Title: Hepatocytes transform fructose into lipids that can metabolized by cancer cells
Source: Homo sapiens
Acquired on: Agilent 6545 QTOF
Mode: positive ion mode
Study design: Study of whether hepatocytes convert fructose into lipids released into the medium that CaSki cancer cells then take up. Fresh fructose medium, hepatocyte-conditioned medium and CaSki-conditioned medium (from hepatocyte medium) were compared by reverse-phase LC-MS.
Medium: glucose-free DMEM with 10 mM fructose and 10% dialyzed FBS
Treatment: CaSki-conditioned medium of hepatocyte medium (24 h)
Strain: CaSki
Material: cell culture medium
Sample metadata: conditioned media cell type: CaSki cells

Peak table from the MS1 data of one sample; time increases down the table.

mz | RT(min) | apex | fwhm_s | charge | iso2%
1294.1 | 24.49 | 4.1e2 | 2 | 1 | -
672.6 | 24.52 | 4.9e2 | 2 | - | -
700.4 | 24.52 | 3.4e2 | 22 | - | -
697.6 | 24.53 | 3.1e2 | 2 | - | -
836.6 | 24.54 | 3.6e2 | 14 | - | -
906.8 | 24.54 | 2.9e2 | 3 | - | -
864.5 | 24.56 | 3.9e2 | 10 | - | -
634.5 | 24.56 | 3.3e2 | 9 | - | -
849.5 | 24.56 | 2.6e2 | 4 | - | -
788.5 | 24.57 | 2.7e2 | 2 | - | -
908.6 | 24.58 | 3.5e2 | 24 | - | -
473.4 | 24.59 | 2.9e2 | 8 | - | -
371.2 | 24.61 | 3.6e2 | 12 | - | -
952.6 | 24.63 | 2.9e2 | 9 | - | -
239.2 | 24.65 | 5.1e2 | 15 | - | -
864.5 | 24.65 | 3.1e2 | 6 | - | -
502.4 | 24.67 | 4.6e2 | 46 | - | -
678.5 | 24.67 | 2.8e2 | 15 | - | -
239.2 | 24.71 | 5.7e2 | 11 | - | -
744.5 | 24.71 | 3.6e2 | 20 | - | -
788.5 | 24.71 | 3.0e2 | 7 | - | -
526.4 | 24.76 | 3.9e2 | 57 | - | -
980.6 | 24.76 | 2.6e2 | 6 | - | -
673.6 | 24.80 | 5.8e2 | 5 | - | -
175.1 | 24.81 | 4.8e2 | 3 | - | -
663.5 | 24.81 | 4.4e2 | 3 | - | -
766.5 | 24.81 | 3.7e2 | 3 | - | -
161.1 | 24.82 | 5.7e2 | 6 | - | -
1272.2 | 24.86 | 3.2e2 | 2 | 1 | -
239.2 | 24.86 | 3.7e2 | 2 | - | -
371.3 | 24.89 | 2.8e2 | 4 | - | -
239.2 | 24.90 | 5.2e2 | 2 | - | -
766.5 | 24.92 | 3.4e2 | 8 | - | -
980.6 | 24.92 | 3.0e2 | 3 | - | -
722.5 | 24.96 | 3.7e2 | 7 | - | -
864.5 | 24.97 | 3.7e2 | 17 | - | -
257.2 | 24.98 | 3.4e2 | 7 | - | -
761.5 | 25.00 | 3.2e2 | 6 | - | -
880.6 | 25.00 | 3.0e2 | 7 | - | -
700.4 | 25.04 | 3.1e2 | 7 | - | -
239.2 | 25.05 | 5.5e2 | 5 | - | -
980.6 | 25.09 | 4.2e2 | 7 | - | -
805.5 | 25.10 | 3.1e2 | 14 | - | -
952.6 | 25.10 | 2.9e2 | 12 | - | -
893.5 | 25.10 | 2.8e2 | 4 | - | -
836.6 | 25.14 | 4.0e2 | 68 | - | -
530.4 | 25.16 | 3.7e2 | 6 | - | -
832.5 | 25.16 | 2.6e2 | 6 | - | -
908.6 | 25.17 | 3.9e2 | 21 | - | -
617.5 | 25.17 | 2.8e2 | 4 | - | -
810.6 | 25.18 | 2.5e2 | 3 | - | -
820.5 | 25.20 | 2.9e2 | 6 | - | -
488.4 | 25.23 | 5.5e2 | 73 | - | -
788.5 | 25.23 | 3.9e2 | 18 | - | -
502.4 | 25.24 | 6.1e2 | 36 | - | -
440.4 | 25.24 | 5.3e2 | 144 | - | -
766.5 | 25.24 | 3.6e2 | 19 | - | -
1122.9 | 25.24 | 5.0e2 | 4 | 1 | -
700.4 | 25.24 | 3.9e2 | 7 | - | -
880.6 | 25.27 | 2.7e2 | 4 | - | -
893.5 | 25.28 | 2.9e2 | 5 | - | -
761.5 | 25.30 | 2.7e2 | 4 | - | -
980.6 | 25.31 | 3.1e2 | 12 | - | -
482.4 | 25.32 | 4.3e2 | 40 | - | -
832.5 | 25.34 | 3.5e2 | 7 | - | -
678.5 | 25.35 | 4.5e2 | 28 | - | -
810.6 | 25.35 | 3.1e2 | 5 | - | -
526.4 | 25.35 | 2.9e2 | 6 | - | -
530.4 | 25.37 | 3.4e2 | 9 | - | -
952.6 | 25.38 | 4.4e2 | 7 | - | -
805.5 | 25.39 | 3.6e2 | 8 | - | -
820.5 | 25.39 | 3.4e2 | 8 | - | -
722.5 | 25.40 | 4.0e2 | 30 | - | -
700.4 | 25.40 | 3.1e2 | 8 | - | -
239.2 | 25.42 | 5.9e2 | 11 | - | -
526.4 | 25.43 | 3.5e2 | 15 | - | -
864.5 | 25.48 | 2.6e2 | 4 | - | -
849.5 | 25.49 | 3.5e2 | 11 | - | -
908.6 | 25.53 | 3.1e2 | 4 | - | -
980.6 | 25.54 | 2.7e2 | 8 | - | -
744.5 | 25.54 | 3.2e2 | 24 | - | -
700.4 | 25.54 | 2.8e2 | 6 | - | -
952.6 | 25.56 | 3.3e2 | 6 | - | -
766.5 | 25.56 | 3.1e2 | 8 | - | -
656.4 | 25.57 | 3.1e2 | 16 | - | -
672.4 | 25.61 | 5.3e2 | 108 | - | -
864.5 | 25.61 | 3.0e2 | 4 | - | -
880.6 | 25.76 | 3.5e2 | 7 | - | -
849.5 | 25.78 | 3.2e2 | 12 | - | -
722.5 | 25.78 | 2.7e2 | 6 | - | -
744.5 | 25.82 | 3.0e2 | 4 | - | -
908.6 | 25.83 | 3.2e2 | 13 | - | -
473.4 | 25.83 | 4.9e2 | 123 | - | -
634.5 | 25.83 | 3.2e2 | 9 | - | -
788.5 | 25.85 | 3.6e2 | 8 | - | -
700.4 | 25.85 | 3.2e2 | 4 | - | -
820.5 | 25.85 | 3.1e2 | 4 | - | -
656.4 | 25.85 | 2.7e2 | 4 | - | -
980.6 | 25.86 | 3.9e2 | 6 | - | -
805.5 | 25.89 | 2.8e2 | 8 | - | -
